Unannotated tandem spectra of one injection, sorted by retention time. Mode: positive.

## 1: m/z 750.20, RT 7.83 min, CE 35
{347.75, 32},{731.43, 100}

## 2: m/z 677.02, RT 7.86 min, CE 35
{347.41, 66},{628.04, 56},{633.46, 30},{658.87, 48},{664.34, 100}

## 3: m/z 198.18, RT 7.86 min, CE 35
{66.90, 19},{68.86, 45},{70.92, 14},{71.95, 16},{78.84, 21},{80.90, 33},{82.85, 100},{85.04, 8},{85.89, 17},{92.81, 49},{94.96, 53},{95.88, 7},{96.96, 92},{98.90, 8},{99.84, 24},{106.11, 6},{106.88, 59},{109.01, 16},{110.90, 32},{114.03, 32},{120.97, 54},{122.99, 5},{123.97, 8},{124.98, 23},{128.01, 19},{134.93, 8},{138.03, 5},{139.05, 12},{139.97, 5},{142.04, 7},{151.94, 4},{156.11, 9},{156.88, 16},{163.05, 15},{180.01, 32},{181.24, 5}

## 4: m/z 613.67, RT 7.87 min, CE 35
{283.02, 100},{285.15, 23},{358.12, 14},{484.42, 41},{573.10, 38},{594.44, 23},{599.16, 27},{604.56, 20}

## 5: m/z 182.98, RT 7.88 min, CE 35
{141.80, 100}

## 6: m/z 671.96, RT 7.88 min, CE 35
{393.09, 69},{420.97, 74},{630.50, 42},{652.82, 57},{653.79, 100}

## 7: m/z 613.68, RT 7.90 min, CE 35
{310.55, 13},{492.99, 61},{523.81, 14},{588.71, 25},{595.25, 100},{595.94, 28},{600.34, 31}

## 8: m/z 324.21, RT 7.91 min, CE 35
{268.12, 32},{269.15, 100},{307.05, 4}

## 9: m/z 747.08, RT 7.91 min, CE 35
{260.54, 16},{299.29, 32},{638.75, 19},{650.98, 64},{700.91, 19},{708.60, 100},{716.64, 15},{728.26, 33},{728.91, 98},{729.73, 41}

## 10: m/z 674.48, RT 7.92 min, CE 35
{531.74, 17},{565.67, 12},{628.93, 100},{630.73, 33},{646.34, 21},{654.95, 7},{656.78, 8},{674.66, 25}

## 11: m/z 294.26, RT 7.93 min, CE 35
{249.07, 100},{252.80, 5},{276.06, 8}

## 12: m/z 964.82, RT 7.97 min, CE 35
{918.25, 100},{946.47, 34}

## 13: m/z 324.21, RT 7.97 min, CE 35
{268.07, 27},{269.24, 100}

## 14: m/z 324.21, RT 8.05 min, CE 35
{268.12, 100}

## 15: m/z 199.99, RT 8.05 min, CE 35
{158.85, 100},{182.05, 8}

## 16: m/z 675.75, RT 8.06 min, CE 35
{381.13, 21},{494.69, 9},{504.34, 32},{581.83, 67},{633.53, 20},{657.82, 100}

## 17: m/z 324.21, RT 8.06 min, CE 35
{268.13, 35},{269.10, 100}

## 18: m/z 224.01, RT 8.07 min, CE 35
{145.98, 7},{178.02, 9},{182.32, 15},{182.97, 100},{194.15, 4},{196.06, 8},{200.88, 12},{204.05, 6},{206.10, 80},{207.02, 19},{208.07, 55},{209.84, 7}

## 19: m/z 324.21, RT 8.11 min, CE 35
{268.14, 100}

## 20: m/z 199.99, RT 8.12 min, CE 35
{158.82, 100},{181.95, 9}

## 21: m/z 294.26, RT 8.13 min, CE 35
{249.13, 100},{253.81, 5}

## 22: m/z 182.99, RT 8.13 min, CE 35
{141.78, 100}

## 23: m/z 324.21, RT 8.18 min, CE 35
{268.10, 100}

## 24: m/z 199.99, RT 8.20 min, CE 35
{158.89, 100},{182.06, 9}

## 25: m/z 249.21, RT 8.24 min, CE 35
{100.78, 6},{114.32, 8},{114.94, 36},{116.84, 13},{172.36, 14},{173.04, 100},{174.90, 12},{193.12, 5},{230.85, 10}

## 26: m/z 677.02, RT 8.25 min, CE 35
{375.38, 15},{640.79, 100},{658.95, 100},{659.97, 24}

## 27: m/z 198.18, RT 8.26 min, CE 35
{66.83, 17},{68.84, 53},{70.94, 11},{71.88, 23},{78.90, 31},{80.84, 46},{82.85, 99},{83.95, 7},{85.10, 15},{85.90, 17},{90.97, 6},{92.88, 49},{94.95, 47},{95.79, 6},{96.90, 100},{99.17, 9},{99.98, 31},{106.99, 62},{109.04, 14},{110.94, 46},{113.92, 31},{121.03, 50},{124.05, 8},{124.97, 22},{126.01, 6},{128.04, 27},{134.81, 15},{137.92, 10},{138.95, 9},{142.00, 19},{156.05, 21},{156.94, 12},{163.00, 17},{169.91, 6},{180.13, 35},{181.08, 6}

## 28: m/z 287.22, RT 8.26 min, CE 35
{108.88, 7},{110.73, 6},{124.75, 15},{147.97, 7},{149.08, 7},{151.15, 7},{157.17, 10},{161.09, 14},{162.98, 10},{173.10, 10},{174.46, 11},{176.95, 18},{179.26, 9},{188.86, 16},{194.95, 9},{197.21, 16},{199.04, 37},{204.90, 7},{206.88, 8},{213.34, 6},{214.97, 9},{222.92, 13},{225.02, 18},{225.95, 9},{227.06, 8},{230.96, 8},{240.89, 16},{242.19, 7},{245.15, 11},{245.95, 14},{252.21, 6},{257.85, 8},{259.22, 26},{269.15, 100},{270.08, 7},{271.27, 7}

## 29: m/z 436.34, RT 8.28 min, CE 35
{148.89, 8},{390.95, 100}

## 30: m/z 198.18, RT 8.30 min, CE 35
{66.78, 14},{68.86, 63},{70.69, 11},{71.87, 20},{78.89, 23},{80.92, 53},{82.87, 100},{83.94, 5},{84.86, 11},{85.96, 18},{92.98, 46},{94.97, 51},{96.84, 97},{99.94, 45},{106.09, 4},{106.97, 67},{109.01, 21},{110.28, 4},{111.00, 42},{113.89, 41},{120.95, 64},{123.18, 7},{124.08, 7},{124.97, 30},{128.04, 41},{134.87, 11},{138.02, 6},{139.05, 9},{142.13, 11},{154.14, 6},{156.11, 23},{157.00, 21},{163.10, 16},{180.02, 40},{181.17, 9},{198.06, 10}

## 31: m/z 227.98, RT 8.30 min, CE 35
{182.01, 4},{186.84, 100},{210.07, 7}

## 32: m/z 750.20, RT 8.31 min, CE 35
{624.88, 44},{677.57, 46},{701.82, 49},{703.94, 33},{731.92, 24},{732.58, 57},{750.03, 100}

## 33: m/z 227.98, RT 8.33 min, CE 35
{186.81, 100},{210.11, 5}

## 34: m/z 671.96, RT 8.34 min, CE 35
{605.98, 77},{625.53, 60},{648.47, 45},{653.87, 100}

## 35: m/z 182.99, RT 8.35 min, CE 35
{141.78, 100}

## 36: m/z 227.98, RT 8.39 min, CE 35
{186.84, 100},{210.15, 5}

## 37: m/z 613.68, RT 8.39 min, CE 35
{263.18, 16},{354.04, 36},{358.01, 11},{375.99, 58},{415.38, 43},{505.81, 19},{551.17, 17},{572.39, 17},{573.09, 19},{581.93, 65},{584.84, 34},{595.95, 100}

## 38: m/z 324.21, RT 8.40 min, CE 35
{268.10, 39},{269.22, 100}

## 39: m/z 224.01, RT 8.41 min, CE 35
{164.07, 5},{178.04, 12},{182.88, 100},{188.17, 5},{196.12, 15},{200.78, 7},{205.92, 51},{207.06, 14},{208.04, 64},{209.99, 6}

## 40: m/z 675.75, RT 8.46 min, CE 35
{513.62, 68},{605.24, 100},{655.25, 62}

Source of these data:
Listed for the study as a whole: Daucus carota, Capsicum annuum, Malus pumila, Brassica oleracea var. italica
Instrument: LTQ-FT (Thermo Fisher Scientific)
This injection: organism: Daucus carota; isolate: KDRI2022_SE62_KP004; tissue: root
Title: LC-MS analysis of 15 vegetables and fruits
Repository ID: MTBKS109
